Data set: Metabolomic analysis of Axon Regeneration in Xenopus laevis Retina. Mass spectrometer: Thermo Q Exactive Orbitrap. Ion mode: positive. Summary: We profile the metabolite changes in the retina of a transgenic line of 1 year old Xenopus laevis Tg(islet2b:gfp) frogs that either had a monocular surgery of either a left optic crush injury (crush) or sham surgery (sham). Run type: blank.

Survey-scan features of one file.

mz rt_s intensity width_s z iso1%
366.197 242 7.1e4 22 - -
182.081 242 6.8e4 12 - -
205.993 242 6.7e4 24 - -
197.165 242 5.7e4 29 - -
196.006 243 2.6e5 15 - -
170.129 243 1.4e5 41 - -
180.159 243 1.1e5 247 - -
226.128 243 8.5e4 55 - -
114.104 243 8.0e4 24 - -
324.237 243 6.7e4 90 - -
94.045 243 6.3e4 8 - -
177.138 243 5.8e4 29 - -
296.091 243 5.5e4 10 - -
91.114 245 1.2e5 59 - -
338.143 246 6.5e4 24 - -
209.987 246 3.8e4 10 - -
202.180 247 1.6e5 28 - -
130.123 247 1.5e5 52 - -
158.117 247 1.4e5 50 - -
123.092 247 7.9e4 47 - -
119.120 247 6.6e4 31 - -
351.161 247 6.6e4 28 - -
368.424 247 5.2e4 19 - -
180.174 247 4.8e4 22 - -
100.076 248 7.4e4 106 - -
114.066 248 6.0e4 59 - -
214.149 248 5.7e4 11 - -
309.238 248 4.9e4 14 - -
157.170 248 4.3e4 9 - -
244.227 248 4.3e4 15 - -
70.066 250 8.5e4 46 - -
153.102 250 7.1e4 47 - -
128.107 251 7.1e4 86 - -
86.061 251 6.5e4 34 - -
90.055 251 5.8e4 38 - -
268.079 251 5.4e4 11 - -
413.177 252 6.4e4 28 - -
493.347 252 5.3e4 9 - -
168.113 253 3.0e5 51 - -
99.092 253 2.2e5 37 - -
275.130 253 1.8e5 21 - -
170.123 253 1.6e5 31 - -
212.152 253 1.5e5 15 - -
109.076 253 1.5e5 40 - -
366.161 253 1.4e5 17 - -
305.156 253 9.3e4 28 - -
224.175 253 8.3e4 20 - -
349.269 253 6.6e4 13 - -
128.118 253 6.5e4 32 - -
116.144 253 5.5e4 72 - -
160.133 255 1.0e5 35 - -
292.124 256 2.1e5 18 - -
83.059 256 1.9e5 7 - -
115.087 256 1.3e5 48 - -
139.086 256 1.1e5 44 - -
154.097 256 5.2e4 35 - -
255.041 256 5.1e4 17 - -
208.081 256 4.5e4 12 - -
153.033 256 4.5e4 9 - -
211.130 256 4.4e4 12 - -
137.107 257 4.7e4 34 - -
154.977 258 2.6e5 12 - -
171.113 258 1.0e5 14 - -
146.081 258 7.5e4 35 - -
389.257 258 4.4e4 9 - -
279.031 258 4.2e4 13 - -
323.040 260 7.5e4 26 - -
214.014 261 1.2e5 24 - -
100.087 261 1.2e5 12 - -
140.095 261 1.0e5 37 - -
140.002 261 9.4e4 26 - -
238.033 261 8.4e4 24 - -
114.105 261 6.1e4 22 - -
226.085 261 4.7e4 9 - -
199.169 261 4.4e4 17 - -
245.042 261 4.2e4 14 - -
83.071 261 4.1e4 8 - -
197.001 262 5.9e4 39 - -
91.862 262 4.7e4 26 - -
103.123 262 3.8e4 13 - -
227.034 263 1.2e5 20 - -
167.013 263 8.1e4 26 - -
199.039 263 5.3e4 23 - -
308.101 263 4.2e4 11 - -
282.191 263 3.7e4 8 - -
83.041 264 1.2e5 19 - -
98.097 264 1.0e5 50 - -
160.097 264 8.7e4 33 - -
115.050 264 5.6e4 50 - -
216.159 264 4.1e4 6 - -
146.154 264 3.8e4 58 - -
260.044 265 2.5e5 26 - -
178.107 265 1.8e5 13 - -
117.139 265 5.7e4 30 - -
134.081 265 5.7e4 64 - -
154.122 265 5.2e4 9 - -
150.091 265 5.1e4 66 - -
142.134 265 4.3e4 17 - -
208.039 266 5.5e4 24 - -
113.071 266 4.8e4 19 - -
116.071 266 4.4e4 23 - -
83.057 268 2.1e5 23 - -
242.052 268 1.6e5 26 - -
182.033 268 5.7e4 10 - -
279.100 268 5.6e4 24 - -
172.133 270 4.4e4 46 - -
279.070 271 2.0e5 6 - -
176.092 271 7.0e4 26 - -
206.102 271 6.2e4 43 - -
320.289 271 3.7e4 12 - -
154.977 273 2.2e5 14 - -
169.133 273 1.6e5 33 - -
191.128 273 1.3e5 50 - -
326.074 273 6.5e4 37 - -
270.315 273 5.6e4 15 - -
164.107 273 4.8e4 19 - -
708.488 273 3.7e4 11 - -
452.321 273 3.4e4 14 - -
167.154 275 5.2e4 9 - -
214.998 276 1.2e5 30 - -
279.085 276 9.2e4 17 - -
107.071 277 1.3e5 112 - -
205.993 277 4.3e4 8 - -
117.091 277 3.8e4 29 - -
142.105 277 3.4e4 17 - -
186.149 278 3.1e4 24 - -
286.064 279 3.0e5 28 - -
183.162 279 2.8e5 8 - -
294.227 279 1.7e5 46 - -
354.188 279 1.5e5 14 - -
120.102 279 1.4e5 35 - -
124.076 279 1.1e5 20 - -
155.131 279 9.1e4 13 - -
316.082 279 8.8e4 29 - -
194.129 279 8.7e4 15 - -
289.141 279 8.6e4 14 - -
241.183 279 8.2e4 34 - -
185.159 279 8.2e4 13 - -
338.166 279 8.0e4 8 - -
326.157 279 7.4e4 21 - -
368.177 279 6.7e4 8 - -
107.090 279 6.2e4 28 - -
262.135 279 5.3e4 28 - -
128.126 279 5.3e4 36 - -
161.165 279 4.7e4 20 - -
150.112 279 4.0e4 15 - -
330.319 279 3.9e4 18 - -
287.062 279 3.7e4 12 - -
602.236 279 3.7e4 16 - -
166.086 279 3.5e4 30 - -
180.174 279 3.5e4 11 - -
86.061 279 3.3e4 6 - -
350.166 281 1.8e5 8 1 20
130.097 281 1.2e5 17 - -
322.135 281 1.2e5 8 - -
131.118 281 9.1e4 87 - -
125.071 281 8.7e4 50 - -
290.166 281 7.9e4 12 - -
131.064 281 7.3e4 48 - -
279.101 281 7.2e4 35 - -
164.128 281 7.0e4 12 - -
365.345 281 5.2e4 27 - -
280.211 281 4.8e4 45 - -
110.060 281 4.7e4 39 - -
403.081 281 4.1e4 9 - -
194.147 281 3.5e4 46 - -
83.053 282 1.2e5 12 - -
83.069 282 9.0e4 19 - -
208.154 283 3.2e5 53 - -
156.138 283 2.5e5 34 - -
266.196 283 2.1e5 59 - -
152.128 283 2.1e5 247 - -
163.123 283 1.5e5 42 - -
108.081 283 1.3e5 54 - -
234.133 283 1.3e5 99 - -
240.144 283 1.1e5 41 - -
164.143 283 1.1e5 40 - -
74.080 283 9.2e4 43 - -
141.113 283 7.4e4 44 - -
150.128 283 7.2e4 58 - -
249.169 283 6.4e4 25 - -
158.096 283 6.4e4 44 - -
213.152 283 6.1e4 36 - -
194.139 283 5.8e4 45 - -
223.154 283 5.5e4 44 - -
250.164 283 5.3e4 39 - -
225.189 283 5.2e4 57 - -
104.071 283 5.1e4 51 - -
105.045 283 4.2e4 6 - -
308.206 283 3.8e4 38 - -
165.112 284 2.6e5 54 - -
103.059 284 1.6e5 61 - -
220.206 284 1.4e5 29 - -
205.143 284 9.5e4 23 - -
88.095 284 7.1e4 11 - -
140.143 284 6.6e4 31 - -
83.068 284 6.1e4 20 - -
202.143 284 5.9e4 46 - -
164.107 284 5.4e4 27 - -
83.054 284 5.4e4 29 - -
143.081 284 4.6e4 36 - -
280.175 284 4.6e4 41 - -
194.117 284 3.9e4 23 - -
214.253 284 3.5e4 5 - -
332.279 284 3.2e4 28 - -
83.057 285 1.5e5 12 - -
216.196 285 5.4e4 16 - -
188.128 285 3.4e4 20 - -
448.362 285 2.7e4 15 - -
252.216 286 1.8e5 22 - -
77.071 286 6.4e4 39 - -
115.131 286 5.6e4 29 - -
268.175 286 4.9e4 31 - -
222.149 286 3.7e4 29 - -
206.138 286 3.6e4 35 - -
294.191 286 3.4e4 13 - -
284.170 286 3.0e4 20 - -
236.185 287 1.6e5 37 - -
146.117 287 4.6e4 38 - -
272.222 287 3.9e4 26 - -
320.279 287 3.8e4 8 - -
334.294 287 2.9e4 6 - -
238.201 289 1.8e5 19 - -
351.170 289 4.0e4 5 - -
126.091 290 4.2e4 20 - -
136.112 291 3.1e5 13 - -
132.102 291 1.2e5 43 - -
140.107 291 1.0e5 39 - -
112.112 291 7.5e4 54 - -
178.159 291 6.9e4 69 - -
154.122 291 6.7e4 22 - -
206.190 291 6.6e4 45 - -
83.062 292 3.2e5 4 - -
224.149 292 1.6e5 49 - -
126.128 292 1.2e5 28 - -
91.095 292 6.4e4 50 - -
76.076 292 4.7e4 41 - -
230.175 292 4.6e4 47 - -
208.039 292 4.3e4 19 - -
180.102 292 3.8e4 25 - -
308.279 292 3.4e4 27 - -
305.268 292 3.3e4 24 - -
167.013 292 5.2e4 27 - -
218.081 292 5.0e4 45 - -
81.988 292 5.0e4 41 - -
98.072 292 4.7e4 45 - -
116.071 292 4.3e4 19 - -
216.159 292 4.1e4 28 - -
174.112 292 3.7e4 23 - -
176.128 292 3.3e4 24 - -
218.138 292 2.7e4 12 - -
183.162 294 1.7e5 5 - -
157.097 294 1.7e5 15 - -
85.077 294 1.6e5 4 - -
131.162 294 7.9e4 20 - -
223.015 294 6.4e4 11 - -
384.172 294 6.4e4 15 - -
190.107 294 3.6e4 32 - -
279.070 295 1.7e5 11 - -
181.988 295 1.5e5 16 - -
209.157 295 3.9e4 12 - -
136.076 295 2.3e4 10 - -
93.129 296 6.6e4 28 - -
192.175 296 5.3e4 15 - -
222.005 296 4.1e4 23 - -
286.237 296 4.0e4 25 - -
168.113 297 2.3e5 9 - -
304.299 297 1.8e5 9 - -
118.086 297 1.6e5 53 - -
144.102 297 1.5e5 25 - -
252.180 297 1.4e5 54 - -
192.123 297 9.0e4 35 - -
279.085 297 8.5e4 11 - -
74.091 297 8.0e4 11 - -
205.993 297 5.5e4 22 - -
224.176 297 4.6e4 5 - -
380.213 297 4.6e4 5 - -
264.180 297 4.4e4 34 - -
231.099 297 4.2e4 17 - -
154.097 297 4.1e4 8 - -
194.129 297 4.0e4 17 - -
408.244 297 3.9e4 6 - -
216.151 297 2.9e4 13 - -
214.253 297 2.8e4 10 - -
218.108 299 5.0e4 17 - -
576.410 299 3.3e4 8 - -
158.190 299 2.9e4 19 - -
428.267 299 2.2e4 15 - -
305.251 300 2.7e4 16 - -
168.138 300 2.4e4 15 - -
203.217 301 4.9e4 15 - -
287.062 301 4.4e4 8 - -
299.182 301 3.3e4 13 - -
188.164 301 3.3e4 18 - -
199.169 301 2.5e4 18 - -
152.070 303 2.2e4 10 - -
117.110 303 2.0e4 11 - -
129.139 304 3.1e5 12 - -
204.220 304 2.4e5 7 - -
257.136 304 1.8e5 15 - -
271.151 304 1.8e5 8 - -
341.266 304 1.6e5 15 1 22
121.974 304 1.5e5 16 - -
146.165 304 1.5e5 9 - -
201.110 304 1.3e5 8 - -
327.250 304 1.2e5 12 - -
355.281 304 1.2e5 16 - -
259.151 304 1.2e5 8 - -
245.136 304 1.0e5 14 - -
106.040 304 1.0e5 9 - -
305.156 304 1.0e5 8 - -
105.954 304 9.1e4 15 - -
315.177 304 8.8e4 16 - -
300.113 304 7.4e4 10 - -
354.077 304 7.3e4 5 - -
301.162 304 7.2e4 16 - -
267.967 304 6.6e4 7 - -
197.209 304 6.4e4 20 - -
207.989 304 6.3e4 15 - -
269.966 304 5.9e4 7 - -
277.114 304 4.6e4 7 - -
145.979 304 4.4e4 16 - -
302.111 304 4.2e4 10 - -
123.972 304 4.1e4 14 - -
393.209 304 3.7e4 9 - -
261.130 305 1.9e5 9 - -
342.101 305 1.7e5 9 1 18
164.128 305 9.6e4 16 - -
243.120 305 7.8e4 12 - -
202.191 305 7.4e4 9 - -
314.201 305 7.3e4 14 - -
264.137 305 7.3e4 11 - -
349.183 305 7.1e4 8 - -
310.142 305 6.7e4 11 - -
157.170 305 6.3e4 39 - -
323.156 305 5.4e4 6 - -
222.964 305 5.4e4 16 - -
236.980 305 5.3e4 14 - -
231.120 305 4.3e4 14 - -
425.287 305 4.1e4 14 - -
245.099 305 4.0e4 8 - -
312.140 305 4.0e4 8 - -
231.218 305 3.7e4 10 - -
511.085 305 3.6e4 7 - -
227.223 305 3.6e4 5 - -
206.027 305 3.4e4 6 - -
371.240 305 3.2e4 6 - -
324.158 305 3.2e4 8 - -
199.094 305 2.7e4 12 - -
194.175 305 2.2e4 9 - -
162.008 307 1.5e5 9 - -
164.007 307 7.9e4 10 - -
186.995 307 5.2e4 16 - -
356.075 307 4.9e4 8 - -
172.980 308 3.2e5 9 - -
255.156 308 3.2e5 12 1 15
226.951 308 3.1e5 13 - -
187.094 308 3.1e5 9 - -
103.956 308 1.9e5 16 - -
229.141 308 1.9e5 11 - -
181.033 308 1.5e5 10 - -
203.218 308 9.7e4 12 - -
80.948 308 8.9e4 13 - -
216.922 308 8.6e4 16 - -
302.078 308 5.0e4 12 - -
129.052 308 4.7e4 12 - -
279.085 308 3.9e4 6 - -
148.935 308 2.9e4 15 - -
82.027 308 2.9e4 11 - -
218.919 308 2.6e4 12 - -
116.071 308 2.5e4 8 - -
81.047 308 2.3e4 7 - -
209.157 308 2.0e4 5 - -
366.284 308 1.9e4 6 - -
146.019 309 1.9e5 9 - -
286.566 309 1.2e5 5 - -
74.104 309 6.3e4 7 - -
233.119 309 5.9e4 12 - -
156.113 309 5.0e4 30 - -
165.013 309 4.7e4 8 - -
287.062 309 4.4e4 6 - -
266.135 309 4.0e4 9 - -
170.117 309 2.2e4 8 - -
220.169 309 1.9e4 7 - -
199.990 312 6.8e4 15 - -
102.092 313 1.9e5 8 - -
83.063 315 2.2e4 8 - -
102.055 317 3.1e5 4 - -
84.064 317 1.9e5 4 - -
106.040 317 5.2e4 7 - -
188.089 317 4.7e4 7 - -
203.228 319 4.9e4 5 - -
259.115 319 2.1e4 8 - -
354.188 319 1.9e4 8 - -
240.967 320 2.5e5 20 - -
229.141 320 2.2e5 6 1 10
145.985 320 2.1e5 6 - -
179.035 320 2.0e5 5 - -
162.008 320 1.6e5 5 - -
103.956 320 1.6e5 5 - -
